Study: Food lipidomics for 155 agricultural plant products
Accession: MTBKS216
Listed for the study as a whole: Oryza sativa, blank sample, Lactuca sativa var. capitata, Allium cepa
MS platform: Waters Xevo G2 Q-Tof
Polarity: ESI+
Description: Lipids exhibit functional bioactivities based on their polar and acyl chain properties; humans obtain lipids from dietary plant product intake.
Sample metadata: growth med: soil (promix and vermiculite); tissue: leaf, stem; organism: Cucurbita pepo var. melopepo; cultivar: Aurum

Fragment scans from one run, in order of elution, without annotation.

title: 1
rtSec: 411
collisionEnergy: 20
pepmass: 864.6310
masses: [121.0963, 121.1015, 123.1115, 137.1352, 147.1175, 149.1334, 161.1277, 177.1070, 201.1650, 204.0403, 204.0502, 206.0597, 220.0875, 229.1505, 232.0434, 237.1383, 264.0674, 265.0730, 266.0497, 266.0855, 267.0862, 320.1335, 321.1131, 374.1718, 632.4228, 660.4475, 743.4758, 864.6385]
heights: [46, 93, 52, 59, 43, 43, 93, 100, 62, 118, 41, 59, 42, 72, 79, 97, 1000, 94, 56, 760, 78, 77, 119, 47, 49, 60, 47, 370]

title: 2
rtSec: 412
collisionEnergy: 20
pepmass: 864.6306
masses: [107.0832, 109.1001, 119.0844, 121.1003, 137.1267, 137.1342, 147.1153, 149.1372, 175.1498, 206.0602, 232.0414, 264.0691, 264.9921, 265.0739, 266.0804, 266.0899, 267.0832, 272.1048, 292.1162, 304.0980, 320.1400, 332.1303, 510.3152, 536.3282, 591.3657, 727.5011, 728.4933, 864.6343]
heights: [37, 77, 41, 49, 73, 39, 42, 72, 39, 49, 49, 938, 84, 192, 1000, 454, 109, 35, 35, 37, 60, 47, 43, 35, 56, 35, 43, 282]

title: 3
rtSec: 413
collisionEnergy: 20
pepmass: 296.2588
masses: [148.9914, 165.0583]
heights: [1000, 818]

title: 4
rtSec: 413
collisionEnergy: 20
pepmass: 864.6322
masses: [107.0886, 109.0998, 121.1058, 123.1134, 123.1193, 135.1165, 147.1150, 163.1474, 203.1834, 204.0430, 206.0663, 207.0691, 232.0460, 246.0976, 261.0396, 263.0577, 264.0684, 265.0679, 266.0826, 267.0795, 278.0832, 320.1413, 388.1826, 456.2576, 524.3120, 525.3298, 607.3973, 864.6306]
heights: [48, 136, 50, 32, 81, 33, 54, 31, 37, 32, 65, 41, 97, 78, 36, 40, 901, 62, 1000, 37, 38, 37, 48, 46, 45, 37, 38, 420]

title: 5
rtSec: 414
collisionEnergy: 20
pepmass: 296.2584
masses: [153.2871]
heights: [1000]

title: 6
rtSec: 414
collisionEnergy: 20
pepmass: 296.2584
masses: [119.0850, 135.1261, 149.1357, 283.1643]
heights: [525, 700, 1000, 900]

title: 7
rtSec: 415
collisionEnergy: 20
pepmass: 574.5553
masses: [105.0766, 111.1134, 123.1173, 125.1238, 127.1442, 135.1169, 140.1543, 147.1225, 159.1289, 167.1538, 173.1396, 183.1174, 235.1780, 251.1921, 259.1964, 263.2738, 291.0587, 291.2034, 296.2603, 329.2870, 409.4028, 557.5451, 558.5140]
heights: [457, 1000, 435, 478, 435, 587, 522, 500, 565, 435, 391, 609, 565, 609, 391, 391, 457, 391, 739, 717, 435, 391, 522]

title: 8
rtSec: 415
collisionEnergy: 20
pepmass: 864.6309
masses: [121.1038, 124.1163, 135.1158, 149.1314, 189.1668, 197.1264, 206.0682, 221.1391, 222.1073, 232.0403, 246.0567, 264.0495, 264.0708, 265.0640, 265.0797, 266.0810, 267.0854, 268.0908, 320.1461, 387.1842, 400.2048, 456.2435, 457.2771, 536.3304, 672.4409, 803.7112, 830.7039, 864.6183]
heights: [60, 43, 147, 44, 37, 156, 58, 159, 65, 55, 56, 48, 607, 68, 68, 1000, 68, 62, 37, 76, 77, 56, 47, 37, 53, 43, 59, 186]

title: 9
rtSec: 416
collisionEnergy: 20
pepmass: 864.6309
masses: [133.0994, 135.1191, 137.1366, 149.1349, 203.1776, 204.0419, 206.0644, 219.2023, 264.0454, 264.0717, 265.0625, 265.0821, 266.0601, 266.0854, 267.0863, 298.1322, 320.1143, 327.2918, 332.1270, 342.1540, 456.2362, 468.2491, 472.2830, 591.3630, 592.3926, 678.4646, 830.7100, 864.6378]
heights: [48, 55, 50, 105, 51, 63, 119, 46, 110, 1000, 61, 50, 75, 650, 176, 75, 65, 75, 113, 56, 77, 82, 243, 73, 66, 51, 55, 359]

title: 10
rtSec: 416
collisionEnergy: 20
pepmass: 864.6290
masses: [135.1165, 184.0711, 204.0525, 208.1165, 217.2090, 232.0479, 255.1818, 257.2307, 264.0584, 264.0729, 265.0753, 266.0823, 285.1114, 320.1345, 328.1766, 386.1661, 387.1749, 403.1631, 434.2250, 442.2341, 455.2522, 455.2684, 468.2694, 492.3201, 524.3233, 716.5104, 829.7227, 864.6398]
heights: [66, 57, 53, 71, 51, 82, 93, 47, 196, 355, 147, 1000, 49, 116, 96, 53, 43, 55, 51, 47, 41, 40, 86, 95, 72, 40, 48, 169]

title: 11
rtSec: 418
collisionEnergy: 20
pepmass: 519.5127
masses: [109.0954, 110.1122, 112.9153, 113.0534, 113.0610, 123.1155, 125.1385, 136.1221, 137.0870, 137.1344, 141.1279, 155.1007, 163.1484, 193.1922, 195.1773, 231.2172, 249.2058, 251.2781, 321.3427, 334.3189, 349.3666, 401.4103, 435.4376, 443.4567, 443.4852, 475.4922, 476.4821, 519.5127]
heights: [45, 26, 21, 43, 125, 24, 83, 21, 22, 46, 29, 38, 24, 24, 30, 21, 25, 22, 41, 55, 52, 69, 21, 41, 44, 48, 24, 1000]

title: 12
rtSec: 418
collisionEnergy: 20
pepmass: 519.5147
masses: [105.0687, 106.0772, 109.0986, 110.1102, 113.0608, 121.0972, 125.0985, 125.1278, 135.1168, 137.0943, 149.1283, 177.1738, 210.2279, 220.2088, 231.2109, 254.2218, 282.0620, 337.3026, 446.4192, 461.4637, 462.4597, 501.3127, 501.5128, 501.5363, 510.3433, 519.5165]
heights: [31, 99, 17, 31, 104, 27, 20, 22, 19, 19, 116, 53, 70, 18, 17, 44, 19, 17, 19, 59, 18, 21, 31, 24, 19, 1000]

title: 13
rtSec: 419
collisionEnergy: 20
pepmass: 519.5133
masses: [105.0665, 107.0838, 109.1006, 111.1126, 112.0805, 113.0617, 121.1042, 135.1176, 140.8703, 141.0868, 153.1600, 189.9513, 259.9831, 315.3021, 350.3567, 377.3729, 395.4047, 422.4273, 475.4703, 510.5886, 519.5074]
heights: [16, 29, 22, 20, 19, 28, 44, 15, 37, 17, 15, 16, 15, 34, 18, 21, 21, 17, 29, 19, 1000]

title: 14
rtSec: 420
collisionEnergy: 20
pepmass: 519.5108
masses: [109.0921, 111.1149, 113.0639, 118.0048, 133.1005, 135.1220, 163.0353, 191.1572, 219.2111, 219.2700, 296.2548, 312.1872, 373.3841, 445.4014, 503.5125, 519.5123]
heights: [44, 50, 44, 48, 56, 46, 194, 113, 46, 61, 38, 59, 61, 40, 125, 1000]

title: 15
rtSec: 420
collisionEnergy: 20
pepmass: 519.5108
masses: [109.1014, 113.0350, 113.0623, 118.0738, 126.0908, 137.1327, 331.3402, 459.5186, 461.4919, 475.4677, 501.2320, 519.5143]
heights: [93, 27, 110, 32, 31, 76, 26, 43, 64, 47, 26, 1000]

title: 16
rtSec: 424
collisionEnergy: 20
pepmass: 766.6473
masses: [107.0850, 107.0953, 109.1013, 121.1010, 123.1208, 125.1376, 133.1000, 135.1200, 137.1357, 149.1355, 151.0737, 163.1522, 175.0706, 175.0795, 177.1620, 189.0934, 191.1072, 191.1148, 203.1860, 211.1204, 215.1045, 217.1227, 229.1937, 253.1941, 271.1639, 296.2530, 325.2086, 481.8950]
heights: [281, 203, 366, 368, 238, 143, 154, 342, 223, 210, 1000, 248, 134, 132, 174, 513, 638, 403, 379, 127, 112, 385, 114, 580, 150, 121, 121, 283]

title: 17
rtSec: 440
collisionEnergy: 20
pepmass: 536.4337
masses: [105.0676, 106.0725, 107.0807, 119.0852, 119.0907, 121.0981, 123.1216, 133.0994, 143.0877, 145.1043, 147.1192, 161.1363, 169.1018, 171.1120, 175.1530, 195.1170, 197.1342, 199.1461, 209.1196, 209.1380, 243.2038, 252.1917, 267.2056, 281.2190, 317.2213, 331.2276, 445.3828, 536.4346]
heights: [431, 329, 325, 701, 412, 589, 442, 342, 286, 374, 281, 334, 589, 745, 321, 511, 295, 442, 372, 515, 286, 286, 312, 1000, 615, 316, 363, 905]

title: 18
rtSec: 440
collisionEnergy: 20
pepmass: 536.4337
masses: [105.0652, 105.0734, 109.1031, 119.0855, 121.0999, 123.1160, 131.0932, 132.0906, 133.1020, 143.0848, 145.1027, 147.1167, 157.0959, 171.1100, 173.1192, 183.1210, 196.1078, 197.1245, 197.1344, 199.1493, 209.1302, 223.1495, 249.1657, 267.2342, 388.3089, 444.3673, 445.3667, 536.4337]
heights: [263, 765, 222, 1000, 680, 252, 284, 228, 654, 216, 769, 460, 257, 954, 679, 723, 330, 654, 377, 330, 301, 766, 207, 206, 472, 219, 355, 367]

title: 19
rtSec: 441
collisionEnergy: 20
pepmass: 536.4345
masses: [107.0921, 109.1063, 119.0819, 119.0892, 121.0992, 123.1184, 133.1000, 136.1268, 145.1000, 147.1207, 149.1313, 155.0692, 157.1067, 159.1146, 171.1122, 184.1204, 185.1311, 187.1486, 195.1190, 197.1376, 199.1557, 200.1558, 201.1683, 237.1554, 251.1920, 444.3669, 446.3741, 536.4417]
heights: [359, 234, 359, 331, 280, 247, 424, 232, 546, 323, 274, 1000, 293, 262, 324, 168, 321, 334, 211, 258, 246, 170, 179, 408, 474, 509, 274, 189]

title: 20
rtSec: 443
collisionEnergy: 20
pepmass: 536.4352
masses: [105.0700, 107.0841, 109.0977, 119.0813, 119.0870, 121.1024, 131.0865, 133.1035, 134.1010, 137.1303, 145.0961, 145.1073, 157.1030, 159.1212, 161.1313, 171.1210, 173.1348, 175.1467, 177.1628, 189.1696, 197.1339, 211.1463, 221.1322, 279.1992, 349.2861, 378.3271, 444.3682, 445.3849]
heights: [799, 495, 253, 497, 656, 1000, 271, 591, 343, 405, 265, 277, 578, 274, 561, 865, 265, 485, 322, 251, 393, 271, 339, 297, 256, 439, 738, 350]

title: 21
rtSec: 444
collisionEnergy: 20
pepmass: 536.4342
masses: [105.0691, 107.0895, 119.0817, 119.0887, 121.0997, 133.1005, 137.1349, 143.0805, 145.1021, 149.1286, 157.0998, 159.0952, 159.1188, 161.1326, 169.0997, 171.1168, 175.1446, 175.1550, 177.1633, 183.1165, 189.1649, 201.1657, 203.1844, 209.1425, 274.1586, 444.3567, 444.3740, 536.4303]
heights: [727, 765, 681, 766, 845, 456, 398, 436, 793, 311, 746, 512, 402, 714, 342, 551, 307, 377, 455, 725, 435, 381, 312, 478, 308, 357, 1000, 503]

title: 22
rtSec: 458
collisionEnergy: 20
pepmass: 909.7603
masses: [135.1219, 137.1273, 184.0752, 273.1778, 317.2544, 330.8386, 595.4438, 630.2181, 631.1994, 631.2193, 639.2179, 673.2487, 770.6777, 773.4175, 833.6952, 891.5065]
heights: [313, 298, 388, 701, 388, 358, 373, 835, 373, 1000, 283, 358, 730, 447, 268, 313]

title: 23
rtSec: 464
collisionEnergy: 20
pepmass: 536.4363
masses: [105.0683, 107.0877, 119.0835, 119.0893, 121.1067, 133.1014, 143.0878, 145.1024, 149.1365, 157.0959, 157.1054, 158.1081, 159.1148, 169.1015, 171.1133, 172.1224, 173.1288, 180.0897, 183.1172, 185.1362, 201.1631, 211.1379, 211.1551, 239.1812, 261.1657, 263.1707, 305.2307, 444.3750]
heights: [320, 526, 201, 246, 404, 528, 240, 292, 276, 223, 1000, 276, 196, 351, 289, 282, 438, 213, 244, 341, 234, 275, 211, 279, 273, 204, 226, 769]

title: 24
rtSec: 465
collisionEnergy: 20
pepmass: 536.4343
masses: [105.0721, 107.0817, 107.0863, 109.1039, 119.0856, 119.0939, 121.1030, 131.0883, 133.1034, 135.1208, 137.1316, 143.0910, 145.0977, 145.1061, 157.0974, 157.1078, 171.1118, 173.1335, 175.1519, 177.1618, 183.1125, 199.1504, 211.1531, 253.2000, 279.1755, 444.3572, 444.3735, 445.3867]
heights: [1000, 266, 481, 327, 654, 269, 615, 388, 817, 299, 282, 421, 472, 333, 359, 271, 279, 333, 307, 303, 360, 528, 262, 242, 580, 402, 990, 368]

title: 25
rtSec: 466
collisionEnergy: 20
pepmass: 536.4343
masses: [105.0733, 107.0855, 119.0799, 119.0883, 121.0989, 121.1045, 123.1109, 133.1004, 143.0866, 145.1010, 147.1159, 159.1126, 160.1285, 161.1367, 171.1188, 172.1188, 175.1477, 183.1237, 187.1454, 197.1298, 198.1440, 199.1530, 202.1840, 209.1349, 211.1457, 241.1938, 444.3712, 445.3820]
heights: [400, 722, 470, 619, 1000, 352, 311, 315, 479, 336, 326, 281, 359, 517, 715, 313, 299, 394, 267, 285, 324, 257, 297, 259, 353, 419, 636, 490]

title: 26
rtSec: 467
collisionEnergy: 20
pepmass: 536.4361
masses: [105.0699, 107.0852, 108.0977, 119.0830, 121.1035, 131.0834, 133.1009, 143.0889, 145.1049, 147.1097, 156.0949, 157.1000, 157.1089, 158.1077, 159.1178, 169.1008, 171.1120, 171.1203, 175.1528, 183.1145, 185.1333, 213.1638, 215.1801, 241.1931, 264.1903, 268.2135, 444.3648, 444.3833]
heights: [669, 788, 342, 602, 1000, 201, 258, 215, 243, 528, 217, 317, 204, 203, 211, 289, 678, 271, 233, 542, 357, 300, 208, 456, 273, 289, 889, 483]

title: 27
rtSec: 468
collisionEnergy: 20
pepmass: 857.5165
masses: [163.1454, 185.0968, 244.0318, 244.0469, 245.0363, 246.0321, 310.0077, 311.0674, 311.9948, 312.0122, 312.0332, 314.1009, 380.1498, 462.1812, 484.5262, 605.1940, 639.6888, 667.4567, 771.5945, 848.6998, 855.3901, 855.4951, 855.5287, 855.7298, 857.5181]
heights: [5, 9, 12, 7, 5, 17, 9, 6, 18, 14, 9, 18, 9, 6, 11, 6, 21, 6, 6, 6, 10, 69, 56, 10, 1000]

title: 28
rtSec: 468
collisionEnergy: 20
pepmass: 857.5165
masses: [109.1017, 175.9814, 243.0323, 244.0319, 244.0476, 246.0401, 259.0562, 310.0232, 312.0130, 313.1261, 314.0965, 360.0613, 380.0792, 407.2957, 454.3311, 599.5141, 855.5128, 857.5200]
heights: [9, 11, 5, 18, 27, 46, 6, 8, 6, 11, 31, 6, 5, 6, 8, 5, 146, 1000]

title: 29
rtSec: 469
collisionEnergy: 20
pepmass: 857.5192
masses: [203.0970, 244.0219, 244.0434, 246.0419, 247.0467, 310.0219, 312.0116, 314.0262, 314.1042, 379.0960, 380.0576, 380.0765, 392.1474, 448.1513, 547.5309, 583.2626, 855.4963, 855.5392, 857.5178]
heights: [8, 5, 25, 13, 10, 12, 11, 8, 24, 6, 8, 5, 8, 6, 6, 7, 62, 82, 1000]

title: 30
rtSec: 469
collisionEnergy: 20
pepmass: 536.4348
masses: [105.0691, 106.0791, 107.0856, 109.1011, 119.0795, 119.0879, 121.1013, 133.1025, 135.1184, 143.0917, 145.0968, 147.1179, 157.0955, 159.1141, 161.1286, 171.1217, 175.1630, 183.1211, 185.1329, 187.1512, 189.1680, 211.1523, 213.1678, 235.1547, 243.2105, 444.3593, 444.3783, 445.3811]
heights: [206, 232, 732, 400, 581, 1000, 242, 959, 244, 442, 330, 284, 478, 206, 239, 473, 191, 360, 391, 428, 315, 211, 833, 219, 194, 239, 556, 360]

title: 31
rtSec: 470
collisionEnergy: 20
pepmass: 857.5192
masses: [107.9686, 111.0780, 244.0348, 245.0432, 246.0244, 246.0497, 247.0474, 271.1692, 311.0030, 312.0010, 312.0933, 313.0103, 314.0914, 314.1090, 324.6643, 461.1340, 840.5261, 849.3217, 855.5183, 857.5173]
heights: [7, 15, 35, 6, 6, 7, 11, 5, 6, 15, 8, 5, 7, 12, 8, 8, 7, 6, 133, 1000]

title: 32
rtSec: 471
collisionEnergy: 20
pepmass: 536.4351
masses: [105.0710, 119.0839, 119.0952, 120.0942, 121.0982, 123.1196, 133.1034, 145.0993, 147.1190, 157.1001, 159.1223, 171.1173, 177.1686, 183.1190, 185.1330, 197.1343, 199.1512, 203.1813, 209.1272, 211.1486, 239.1851, 251.1829, 267.2156, 294.2345, 415.3389, 444.3610, 444.3810, 445.3716]
heights: [386, 513, 257, 430, 692, 340, 531, 1000, 417, 270, 622, 496, 512, 442, 330, 546, 405, 634, 251, 383, 262, 233, 306, 405, 405, 334, 863, 526]

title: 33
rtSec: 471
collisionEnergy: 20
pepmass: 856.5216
masses: [175.9764, 242.0257, 244.0379, 246.0277, 246.0401, 247.0157, 309.0787, 310.0008, 311.0145, 311.1049, 311.9909, 312.0064, 312.0208, 312.0862, 312.1046, 313.1012, 314.0899, 314.1129, 380.0692, 445.1472, 465.9314, 518.5331, 526.8122, 579.8033, 837.5103, 842.3361, 849.3730, 856.5236]
heights: [12, 11, 81, 17, 52, 11, 10, 9, 44, 10, 10, 11, 11, 22, 32, 13, 11, 24, 17, 9, 11, 9, 13, 16, 13, 10, 16, 1000]

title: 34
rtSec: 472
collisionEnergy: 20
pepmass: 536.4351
masses: [105.0657, 107.0880, 119.0857, 121.1042, 133.1049, 137.1278, 143.0842, 145.1044, 147.1147, 157.0915, 158.1082, 159.1146, 159.1224, 169.0938, 169.1068, 171.1141, 177.1647, 183.1200, 185.1360, 207.1157, 209.1362, 225.1651, 251.1828, 267.2178, 307.2349, 322.2701, 444.3738, 446.3760]
heights: [295, 278, 724, 470, 307, 621, 473, 280, 331, 340, 292, 1000, 435, 703, 409, 363, 616, 443, 312, 357, 312, 292, 418, 474, 700, 463, 613, 515]

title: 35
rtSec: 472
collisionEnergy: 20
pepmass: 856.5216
masses: [203.0969, 244.0460, 245.0339, 246.0441, 247.0341, 310.0145, 311.0243, 312.0145, 312.0943, 313.1007, 314.1027, 359.0510, 378.0726, 385.7534, 393.7209, 446.1238, 450.1340, 499.2330, 515.1995, 543.6581, 546.9169, 572.1145, 584.2759, 806.5019, 856.5260]
heights: [16, 55, 10, 54, 11, 12, 14, 40, 12, 10, 32, 12, 12, 10, 14, 29, 8, 29, 9, 21, 10, 8, 14, 13, 1000]

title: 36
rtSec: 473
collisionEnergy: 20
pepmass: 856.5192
masses: [244.0398, 246.0299, 312.0010, 312.0227, 312.0929, 312.1103, 313.0144, 313.1092, 314.0995, 378.3231, 379.1488, 381.0878, 393.0917, 395.1744, 448.1408, 459.1496, 461.0695, 514.2036, 518.2721, 582.2635, 619.5195, 672.6045, 690.3348, 718.4665, 719.0874, 840.9053, 844.1212, 856.5228]
heights: [53, 29, 10, 39, 19, 7, 8, 17, 27, 10, 11, 13, 9, 10, 16, 8, 11, 8, 6, 10, 7, 7, 12, 8, 13, 10, 9, 1000]

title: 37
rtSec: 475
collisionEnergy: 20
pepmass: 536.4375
masses: [105.0752, 119.0882, 121.0998, 133.1009, 135.1134, 147.1212, 158.0977, 158.1115, 171.1139, 173.1386, 177.1653, 183.1172, 185.1276, 186.1391, 187.1403, 197.1313, 203.1721, 207.1242, 209.1328, 211.1407, 259.1407, 279.2207, 351.3228, 374.2924, 444.3653, 444.3882, 445.3626, 446.3847]
heights: [578, 695, 551, 743, 540, 502, 936, 267, 476, 321, 262, 422, 358, 267, 305, 374, 300, 422, 294, 428, 326, 369, 267, 257, 1000, 437, 919, 989]

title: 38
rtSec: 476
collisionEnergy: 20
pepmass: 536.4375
masses: [105.0711, 119.0931, 121.0986, 121.1063, 133.1028, 134.1079, 144.0954, 145.1032, 146.1077, 147.1135, 156.0948, 157.1065, 159.1193, 170.0961, 171.1122, 175.1435, 177.1649, 187.1456, 189.1596, 197.1228, 197.1424, 199.1513, 207.1103, 207.1221, 211.1454, 213.1611, 430.3621, 444.3817]
heights: [476, 456, 922, 1000, 701, 344, 760, 850, 549, 297, 297, 985, 410, 324, 542, 430, 443, 350, 622, 304, 449, 417, 403, 311, 602, 311, 417, 628]

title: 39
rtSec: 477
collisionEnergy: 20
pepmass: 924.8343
masses: [109.1017, 119.0855, 121.0968, 135.1246, 147.1234, 159.1226, 163.1469, 187.1489, 189.1622, 190.1655, 190.1779, 201.1611, 203.1644, 203.1800, 215.1768, 217.1988, 405.3362, 405.3529, 406.3503, 423.3523, 423.3780, 633.5594, 634.5485, 634.5834, 661.5939, 662.5834, 663.6169, 889.8025]
heights: [112, 90, 54, 54, 48, 59, 56, 63, 1000, 54, 54, 195, 62, 241, 110, 451, 82, 243, 139, 82, 68, 332, 102, 86, 96, 104, 47, 78]

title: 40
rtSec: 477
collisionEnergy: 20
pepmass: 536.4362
masses: [105.0697, 107.0795, 119.0880, 121.1035, 123.1138, 131.0849, 143.0822, 145.1012, 147.1167, 157.0966, 157.1089, 158.1047, 161.1275, 162.1380, 163.1418, 169.0994, 171.1143, 173.1397, 177.1538, 183.1065, 187.1383, 195.1167, 203.1802, 221.1269, 228.1903, 265.1982, 307.2531, 444.3689]
heights: [400, 304, 750, 873, 212, 285, 289, 435, 754, 227, 197, 265, 1000, 246, 246, 354, 242, 438, 359, 254, 308, 211, 196, 323, 200, 250, 223, 242]

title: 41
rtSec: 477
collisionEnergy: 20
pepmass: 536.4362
masses: [105.0691, 107.0840, 121.0976, 143.0900, 144.0963, 145.0999, 145.1069, 157.1016, 161.1306, 169.1005, 171.1120, 171.1207, 175.1399, 177.1598, 181.0953, 185.1290, 197.1298, 208.1287, 225.1585, 235.1516, 239.1714, 321.2618, 331.2426, 351.2961, 353.3230, 418.0384, 444.3640, 445.3751]
heights: [177, 192, 169, 186, 140, 100, 131, 88, 148, 87, 104, 276, 258, 258, 91, 385, 369, 107, 1000, 109, 281, 105, 113, 105, 118, 111, 445, 89]

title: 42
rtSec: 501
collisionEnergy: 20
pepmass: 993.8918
masses: [119.0849, 123.1190, 135.1195, 147.1168, 149.1282, 187.1441, 189.1695, 191.1039, 192.1094, 201.1615, 203.1860, 213.1677, 215.1833, 217.1772, 217.2047, 220.2300, 229.1935, 330.3239, 339.3542, 405.3492, 475.4336, 543.4283, 553.4661, 593.3475, 661.5933, 750.6617, 804.6281, 993.8939]
heights: [240, 352, 271, 204, 175, 444, 439, 219, 301, 613, 224, 250, 209, 336, 240, 173, 260, 199, 322, 306, 219, 173, 260, 224, 736, 271, 271, 1000]

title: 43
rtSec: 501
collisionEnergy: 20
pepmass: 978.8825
masses: [107.0877, 109.1000, 109.1062, 147.1157, 163.1455, 175.1471, 187.1472, 189.1649, 190.1621, 201.1647, 203.1768, 215.1816, 217.1881, 217.1991, 229.2099, 255.2108, 311.2754, 349.2889, 405.3426, 406.3484, 423.3640, 661.5731, 661.6033, 662.5635, 662.5996, 687.6023, 688.6069, 944.8619]
heights: [47, 57, 117, 54, 51, 43, 119, 1000, 54, 207, 238, 101, 239, 177, 40, 41, 48, 45, 284, 61, 75, 114, 229, 44, 169, 194, 73, 43]

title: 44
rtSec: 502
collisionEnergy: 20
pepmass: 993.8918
masses: [107.0868, 121.1054, 133.1088, 149.1318, 151.0729, 165.1669, 189.1613, 191.1052, 191.1138, 201.1583, 203.1810, 205.1238, 217.1922, 217.2151, 257.2465, 323.2757, 353.2630, 393.3554, 557.4339, 612.5167, 661.5496, 661.6052, 662.5832, 665.5286, 747.6320, 749.6223, 750.6361, 993.8805]
heights: [192, 576, 192, 211, 778, 173, 772, 536, 171, 230, 514, 499, 298, 283, 221, 1000, 187, 259, 230, 221, 197, 173, 302, 168, 178, 869, 254, 560]

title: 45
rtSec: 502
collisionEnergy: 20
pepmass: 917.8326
masses: [119.0838, 121.0992, 135.1190, 147.1171, 161.1283, 173.1409, 187.1483, 189.1617, 190.1664, 191.1771, 201.1581, 201.1680, 202.1719, 203.1828, 204.1898, 215.1797, 217.1963, 218.2008, 227.1765, 230.1996, 281.2265, 295.2287, 405.3406, 405.3651, 406.3463, 661.5953, 662.5832, 662.6140]
heights: [78, 79, 52, 68, 88, 55, 63, 1000, 78, 122, 149, 255, 122, 116, 56, 283, 352, 69, 87, 58, 57, 56, 65, 180, 80, 244, 106, 134]

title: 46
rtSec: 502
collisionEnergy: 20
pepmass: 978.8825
masses: [107.0849, 109.1033, 119.0870, 133.1009, 135.1152, 149.1357, 177.1706, 187.1420, 189.1564, 189.1649, 190.1711, 201.1644, 202.1678, 203.1786, 213.1674, 217.1955, 218.2004, 229.1979, 313.2589, 405.3524, 406.3416, 423.3712, 661.5912, 662.5917, 687.5976, 687.6224, 688.6072, 944.8465]
heights: [61, 137, 95, 82, 74, 96, 64, 70, 515, 1000, 79, 387, 61, 202, 64, 503, 97, 121, 94, 541, 108, 109, 545, 209, 232, 134, 66, 98]

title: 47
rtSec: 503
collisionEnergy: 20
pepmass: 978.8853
masses: [109.1015, 119.0841, 123.1096, 147.1184, 187.1487, 189.1558, 189.1653, 190.1668, 201.1633, 203.1770, 213.1633, 215.1779, 217.1932, 311.2718, 405.3513, 406.3431, 423.3465, 423.3641, 425.3681, 661.5709, 661.6001, 662.5530, 662.5825, 662.6168, 687.6028, 688.5930, 943.8544, 944.8494]
heights: [115, 118, 147, 65, 83, 381, 1000, 184, 263, 187, 67, 70, 476, 100, 283, 76, 72, 116, 121, 213, 280, 99, 158, 86, 208, 164, 79, 78]

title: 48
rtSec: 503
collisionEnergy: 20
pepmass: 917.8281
masses: [107.0875, 119.0862, 133.1089, 161.1354, 177.1633, 189.1631, 190.1660, 190.1761, 191.1718, 197.1309, 201.1633, 201.1786, 203.1222, 203.1766, 215.1922, 217.1953, 218.1991, 242.2121, 293.3507, 309.2675, 339.7747, 405.3418, 405.3593, 406.3623, 661.5804, 661.6211, 662.5906, 684.3939]
heights: [89, 219, 59, 70, 151, 1000, 121, 52, 61, 48, 295, 75, 79, 316, 51, 448, 113, 78, 153, 72, 127, 75, 129, 82, 236, 77, 109, 50]

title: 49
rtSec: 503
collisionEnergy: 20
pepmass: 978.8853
masses: [107.0880, 109.1021, 119.0836, 121.1004, 161.1357, 187.1351, 189.1641, 190.1666, 199.1470, 201.1499, 201.1656, 202.1656, 203.1814, 204.1849, 217.1965, 218.2002, 229.1953, 238.7712, 311.2759, 405.3488, 406.3537, 661.5895, 662.5776, 662.6190, 687.6111, 688.6061, 943.8239, 944.8400]
heights: [50, 97, 77, 49, 78, 83, 1000, 188, 52, 89, 308, 49, 222, 52, 531, 82, 49, 150, 145, 344, 108, 539, 72, 72, 181, 65, 55, 102]

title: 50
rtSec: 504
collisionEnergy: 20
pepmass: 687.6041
masses: [107.0858, 109.1009, 121.1087, 133.0996, 137.1368, 145.0988, 145.1086, 159.1184, 161.1356, 170.1570, 173.1352, 175.1512, 185.1275, 188.1519, 189.1695, 201.1676, 203.1787, 211.1484, 215.1799, 283.2404, 314.2923, 405.3470, 405.3637, 573.4805, 573.5063, 575.4723, 575.5095, 645.5638]
heights: [198, 901, 211, 364, 267, 157, 135, 327, 817, 171, 201, 417, 225, 273, 436, 435, 144, 141, 347, 183, 141, 281, 222, 1000, 243, 264, 351, 141]

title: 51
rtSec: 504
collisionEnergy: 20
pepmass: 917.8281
masses: [109.1032, 123.1122, 147.1134, 151.1471, 161.1299, 183.1027, 185.1225, 188.1472, 189.1647, 190.1564, 190.1750, 201.1620, 202.1633, 203.1793, 205.1933, 217.1955, 218.1954, 218.2113, 229.1993, 243.2002, 243.2181, 363.3079, 405.3366, 405.3520, 406.3456, 661.5653, 661.5988, 662.5906]
heights: [91, 44, 203, 38, 48, 94, 54, 40, 1000, 126, 133, 401, 64, 126, 38, 634, 80, 45, 67, 45, 74, 86, 67, 69, 69, 86, 377, 63]
